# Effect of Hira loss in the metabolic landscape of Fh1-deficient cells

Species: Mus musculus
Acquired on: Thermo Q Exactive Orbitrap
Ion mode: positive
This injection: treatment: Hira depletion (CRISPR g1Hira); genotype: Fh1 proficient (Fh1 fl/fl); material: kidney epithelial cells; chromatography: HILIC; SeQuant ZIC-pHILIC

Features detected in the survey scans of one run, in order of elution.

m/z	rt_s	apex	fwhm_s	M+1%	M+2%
203.052	522	7.1e5	27	-	-
359.181	522	4.9e5	8	-	-
307.118	522	4.8e5	10	-	-
212.075	522	4.7e5	24	-	-
336.147	522	4.5e5	15	-	-
506.205	522	4.5e5	28	-	-
422.126	522	4.5e5	12	-	-
251.054	522	4.4e5	39	-	-
358.196	522	3.9e5	7	-	-
384.157	522	2.7e5	8	-	-
448.062	523	9.9e5	14	-	-
446.065	523	9.6e5	10	-	-
84.044	523	7.9e5	14	-	-
380.173	523	7.3e5	22	-	-
151.096	523	5.7e5	9	-	-
439.210	523	4.9e5	23	-	-
212.126	523	4.8e5	10	-	-
394.189	523	4.3e5	15	-	-
615.260	523	4.1e5	13	-	-
487.279	524	6.5e5	14	-	-
602.188	525	1.7e6	29	34	-
470.201	525	1.0e6	25	-	-
422.183	525	7.6e5	18	-	-
96.064	525	5.0e5	6	-	-
86.095	525	3.7e5	9	-	-
390.105	525	3.6e5	13	-	-
447.690	525	3.4e5	10	-	-
120.074	525	2.5e5	10	-	-
79.021	527	2.8e6	61	-	-
88.076	527	1.5e6	5	-	-
212.108	527	1.5e6	55	21	-
121.062	527	1.3e6	14	-	-
296.065	527	8.5e5	15	-	-
133.061	527	5.1e5	15	-	-
130.159	527	3.4e5	5	-	-
121.072	527	3.3e5	15	-	-
215.094	528	2.0e6	66	-	-
106.086	528	5.0e5	7	-	-
178.122	528	4.8e5	17	-	-
236.149	528	4.4e5	8	-	-
